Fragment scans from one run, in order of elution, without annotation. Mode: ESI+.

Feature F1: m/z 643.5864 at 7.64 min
mz  Int.
121.0137  27
137.0085  31
139.0047  20
153.0025  83
154.0079  21
155.0171  55
156.9991  32
171.0127  222
172.0153  55
175.9473  32
206.1257  36
207.0923  22
221.0922  25
342.2864  23
350.2749  19
350.7724  21
368.2825  36
373.2941  25
374.2486  22
388.2608  19
391.3075  120
392.3061  78
411.2576  28
511.1497  21
516.4204  21
641.4377  108
641.9629  50
643.5862  1000

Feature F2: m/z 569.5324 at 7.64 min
mz  Int.
103.0283  44
179.1056  71
181.0755  124
181.1199  106
201.1620  113
247.0715  57
249.1526  21
262.9822  37
294.2562  77
310.8334  39
313.1013  94
317.2554  70
329.9665  89
333.3033  120
349.3248  108
387.2592  114
391.0759  91
408.1193  74
488.1218  43
504.3283  137
511.2522  26
524.1111  23
540.4141  23
551.4083  80
552.5143  82
553.9739  79
567.2306  65
569.5403  1000

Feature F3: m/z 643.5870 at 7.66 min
mz  Int.
121.0104  18
137.0070  28
153.0032  55
154.9808  11
155.0202  43
171.0135  127
173.0192  22
189.0245  10
206.1137  12
207.0900  10
237.0104  9
310.8992  12
333.2769  12
359.2829  14
359.3614  11
374.2951  14
375.2908  10
391.3067  205
392.3051  65
515.4218  11
605.3741  11
623.9571  12
625.5729  11
635.6786  13
641.4340  51
641.5923  14
641.9309  57
643.5884  1000

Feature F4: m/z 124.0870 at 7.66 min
mz  Int.
123.0932  168
123.1201  72
124.0439  87
124.0867  1000
124.1167  48

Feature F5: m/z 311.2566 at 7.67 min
mz  Int.
85.0986  217
99.0767  237
123.1180  258
141.1272  229
155.1077  190
163.1465  193
185.1422  309
241.1566  211
250.0842  279
251.1353  211
253.1092  172
293.2849  148
311.2569  1000

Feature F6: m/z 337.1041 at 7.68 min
mz  Int.
125.0206  113
257.2260  202
275.0003  113
319.2966  101
320.0417  121
335.1953  109
335.2202  182
335.2593  316
335.2983  188
337.1040  1000

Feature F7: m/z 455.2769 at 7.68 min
mz  Int.
126.1340  105
136.0862  106
190.2274  21
331.0625  164
357.1916  95
371.2235  65
453.1371  81
453.2897  167
453.3279  94
455.2800  1000

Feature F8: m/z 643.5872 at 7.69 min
mz  Int.
117.0954  16
121.0117  9
123.0274  11
137.0092  52
153.0033  48
155.0188  45
171.0140  186
172.0166  31
173.0135  19
174.9862  10
175.0172  8
175.0410  13
175.1322  9
179.0557  11
191.0175  10
359.2962  11
391.3051  114
392.3059  36
393.2968  15
394.2963  9
399.3650  10
407.2972  26
480.2507  11
502.2958  10
641.3799  13
641.4376  30
641.9282  51
643.5852  1000

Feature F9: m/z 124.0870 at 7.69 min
mz  Int.
123.0919  185
124.0395  175
124.0891  1000

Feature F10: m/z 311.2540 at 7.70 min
mz  Int.
93.0681  167
99.1342  117
109.1008  236
197.2341  147
217.1382  141
228.2339  124
247.2498  107
293.2060  81
293.2800  217
309.2074  176
311.2500  1000

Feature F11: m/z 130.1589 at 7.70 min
mz  Int.
99.5142  258
107.3193  48
130.1579  1000

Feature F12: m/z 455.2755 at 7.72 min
mz  Int.
148.0460  71
170.9985  14
207.0140  59
207.9724  77
229.1420  119
232.1214  64
287.1850  66
329.1739  107
351.1075  54
357.9372  30
371.2373  76
371.2757  77
372.2276  23
413.2675  38
435.2954  59
452.3239  75
453.0452  73
455.2799  1000

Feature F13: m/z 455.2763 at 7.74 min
mz  Int.
281.1526  68
307.1952  87
315.1711  147
322.2448  57
357.2020  29
434.2855  71
453.2421  74
455.2798  1000

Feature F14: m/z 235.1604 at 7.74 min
mz  Int.
161.1269  223
162.0974  264
166.0184  327
185.0404  52
194.1321  342
204.0941  257
212.1456  1000
221.1566  439

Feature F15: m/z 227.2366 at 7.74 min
mz  Int.
81.0673  70
97.1001  101
149.1313  136
163.9661  128
168.0651  146
176.1221  135
227.2366  1000

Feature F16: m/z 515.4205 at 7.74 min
mz  Int.
99.1174  234
141.0949  152
153.0241  162
188.9433  112
205.0581  112
232.2269  164
253.1311  100
271.0846  50
341.2793  116
350.7850  150
359.2783  1000
359.7868  160
362.1114  150
368.2836  267
368.7850  172
373.1849  120
387.2640  168
441.2959  98
477.1837  166
481.3185  104
490.9868  178
510.3944  48
512.3749  188
513.2051  100
513.3704  224
515.4136  156

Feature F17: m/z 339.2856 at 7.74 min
mz  Int.
131.0856  50
200.1782  97
323.2919  61
337.1109  85
339.2848  1000

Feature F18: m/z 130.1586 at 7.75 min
mz  Int.
86.0958  154
130.1571  1000

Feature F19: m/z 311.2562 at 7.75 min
mz  Int.
99.1183  145
101.0648  104
127.1667  115
155.1770  159
194.0734  126
251.2751  140
253.2544  100
253.2923  96
267.1994  82
269.2790  53
291.2268  140
293.0900  84
293.2878  79
294.1713  65
295.0348  118
309.2097  126
309.2773  137
311.2552  1000

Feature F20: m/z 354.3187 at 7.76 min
mz  Int.
79.0220  41
95.0148  60
97.1001  40
117.0717  94
131.0887  64
147.0823  77
181.2015  50
218.9319  56
313.2938  245
331.3022  1000
332.3036  270
332.3558  41
349.3098  141
350.3149  47
354.3194  564

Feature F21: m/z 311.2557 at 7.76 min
mz  Int.
106.9843  146
125.1327  309
130.0333  177
164.0222  72
292.2378  318
292.3369  246
293.1333  160
309.1241  254
309.1978  276
311.2571  1000

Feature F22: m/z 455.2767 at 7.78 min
mz  Int.
162.9074  82
249.0081  80
288.0619  104
301.1530  74
301.3294  86
305.2208  41
327.2308  89
360.7874  78
367.2608  93
371.2245  130
374.0696  32
409.2990  74
431.1465  86
435.0088  81
440.3649  88
453.1922  130
453.3322  263
455.2771  1000

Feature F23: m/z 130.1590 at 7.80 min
mz  Int.
102.0938  125
130.1608  1000

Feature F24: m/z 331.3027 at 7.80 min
mz  Int.
77.0043  17
89.0422  8
95.0157  56
97.0459  9
99.0627  13
111.0637  13
113.0778  8
114.0785  9
117.0730  37
131.0880  48
145.1031  9
147.0814  16
153.0919  8
153.1613  9
163.1151  8
165.0907  10
167.1098  14
201.1660  12
254.2964  15
285.2577  8
286.8225  9
298.2554  7
301.2675  8
313.2908  162
314.2990  17
329.2101  11
329.2461  8
331.3029  1000

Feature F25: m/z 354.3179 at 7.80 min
mz  Int.
99.0622  50
295.2782  46
313.2883  155
314.2919  63
331.3021  1000
332.3024  186
333.3009  43
349.3124  188
354.3184  653

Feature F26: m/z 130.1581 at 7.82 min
mz  Int.
99.5155  152
108.5198  133
112.9641  80
130.1605  1000

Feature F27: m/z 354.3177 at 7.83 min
mz  Int.
95.0180  49
97.0463  52
131.0904  59
147.0844  53
313.2953  181
314.2965  42
331.3039  1000
332.3089  121
349.3073  68
354.3179  775

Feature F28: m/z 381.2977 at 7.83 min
mz  Int.
94.0307  100
180.9954  86
261.0555  72
267.1140  124
288.2210  86
331.3053  114
361.2566  156
362.2506  189
363.2774  128
368.2788  203
379.2642  135
381.3034  1000

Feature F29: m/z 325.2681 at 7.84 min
mz  Int.
101.0571  1000
181.1597  570
251.2013  570
290.2928  731
309.2097  721

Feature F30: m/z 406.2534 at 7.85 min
mz  Int.
112.0757  115
181.0896  86
196.1126  83
283.2705  66
295.1498  135
297.2398  85
311.2758  78
314.1438  64
360.3146  91
363.2418  89
387.2338  160
390.3438  157
404.2018  50
404.3093  115
406.2562  1000

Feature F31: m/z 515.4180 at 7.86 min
mz  Int.
176.1217  400
194.1370  374
215.7728  45
228.9890  316
257.9869  213
298.1049  335
313.1351  352
350.2901  177
359.2782  1000
359.7953  274
362.0367  148
368.2757  329
368.7954  226
368.9396  61
495.2677  152
499.4097  319
513.2554  303
513.3667  316

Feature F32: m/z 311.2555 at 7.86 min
mz  Int.
101.0784  106
121.1003  114
156.1811  78
221.2287  102
269.9054  71
293.1925  150
293.2782  58
295.2341  27
308.7493  52
309.2770  61
311.2566  1000

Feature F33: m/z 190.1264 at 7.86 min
mz  Int.
134.0626  162
135.1003  50
145.9639  26
173.1175  192
190.1284  1000

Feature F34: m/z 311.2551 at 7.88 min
mz  Int.
99.1170  121
113.1347  18
131.0881  77
138.9041  151
173.1154  100
176.0654  137
183.1362  69
203.1407  145
236.1578  95
272.0745  104
294.2865  99
309.1770  71
309.2238  62
311.2560  1000

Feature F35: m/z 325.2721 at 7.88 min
mz  Int.
121.1004  128
155.0840  119
256.2356  100
266.1143  101
297.2160  122
307.1841  66
323.2907  108
325.2689  1000

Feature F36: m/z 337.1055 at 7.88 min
mz  Int.
84.9624  59
151.0970  295
165.0853  122
189.1644  128
212.2420  128
247.2158  177
267.2065  104
295.0335  90
319.2659  151
320.3254  58
335.1189  166
335.2537  260
335.3100  272
337.1062  1000

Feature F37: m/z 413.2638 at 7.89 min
mz  Int.
291.1899  296
301.1347  333
349.3420  207
355.2711  182
357.3594  219
363.2129  115
383.2120  311
395.4069  193
411.2902  359
413.2647  1000

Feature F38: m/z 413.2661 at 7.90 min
mz  Int.
167.0714  223
174.9888  35
185.0627  131
242.1220  135
298.8651  129
368.8542  76
377.3467  150
388.0114  113
405.2743  188
410.2800  49
413.2693  1000

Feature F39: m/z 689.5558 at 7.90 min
mz  Int.
117.0885  225
118.0688  170
142.0292  170
180.0403  193
190.9214  170
192.9102  234
197.9735  166
217.9643  193
230.0974  172
233.1750  248
264.0002  179
295.2772  161
299.0279  166
309.2749  161
313.2938  154
323.2051  149
331.2580  198
331.3124  209
336.2784  168
337.3688  228
379.2653  264
407.1558  156
522.9144  225
523.4072  356
524.4161  1000
524.9167  520
526.3979  276
545.9352  244

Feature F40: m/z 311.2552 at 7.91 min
mz  Int.
99.1154  194
106.0909  106
139.1571  209
170.1580  137
172.1179  175
225.1367  156
250.1872  129
267.2725  99
271.2710  201
291.1299  167
309.1404  120
309.1653  118
311.2551  1000

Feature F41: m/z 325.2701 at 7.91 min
mz  Int.
109.1040  177
139.1473  144
161.1260  155
162.1346  73
163.1876  104
192.1262  190
226.0018  123
249.1784  142
307.2494  129
325.2693  1000

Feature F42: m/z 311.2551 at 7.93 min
mz  Int.
103.0648  122
155.1819  85
185.1350  112
201.1548  140
223.1396  94
271.2096  117
293.1873  137
311.2564  1000

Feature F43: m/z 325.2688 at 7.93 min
mz  Int.
207.2127  976
323.1982  595
323.2930  1000

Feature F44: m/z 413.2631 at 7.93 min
mz  Int.
151.1131  788
157.1375  593
157.9996  839
201.8615  678
250.0018  178
259.9635  619
282.2788  381
310.3113  458
359.2910  652
359.3360  661
368.0958  576
397.4338  652
411.0248  458
411.2158  441
411.3058  1000
411.3897  695

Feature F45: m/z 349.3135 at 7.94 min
mz  Int.
99.1163  48
117.0713  44
131.0869  55
229.2189  47
313.2925  79
314.2974  46
331.3039  1000
332.3061  199
333.3001  104
347.2891  86
349.3103  220

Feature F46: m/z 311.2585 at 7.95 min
mz  Int.
130.9580  827
141.1301  673
141.1653  682
156.1115  536
215.1638  872
233.2292  591
235.2242  454
269.1393  900
269.2776  736
277.8810  1000
309.1864  872
309.2177  655

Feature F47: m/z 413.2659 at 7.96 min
mz  Int.
129.0609  712
151.1467  1000
164.9218  510
217.1772  789
241.9195  789
301.1388  414
302.1418  443
354.3156  519
366.4161  750
369.2589  596
373.2371  356
391.1831  721
395.3541  183
410.2703  770
411.2777  635
411.3203  789
411.3866  808

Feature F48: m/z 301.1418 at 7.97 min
mz  Int.
150.1345  251
216.1786  149
242.2278  236
288.0247  93
299.1173  58
299.1455  216
299.2375  210
301.1404  1000

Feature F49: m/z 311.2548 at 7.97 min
mz  Int.
117.0618  157
155.1800  250
167.1783  144
189.1606  172
228.9607  164
288.9493  91
293.1911  192
311.2570  1000

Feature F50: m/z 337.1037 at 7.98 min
mz  Int.
195.0928  111
218.8715  171
258.8935  133
296.2119  108
319.2849  267
320.2933  116
335.2369  124
335.3059  87
337.1062  1000

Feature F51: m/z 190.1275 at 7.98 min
mz  Int.
148.0850  124
172.9742  146
190.1266  1000

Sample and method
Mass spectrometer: maXis
Run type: blank
Method: C18 reverse phase, ESI positive, maXis
Dataset: Shiseido skin samples
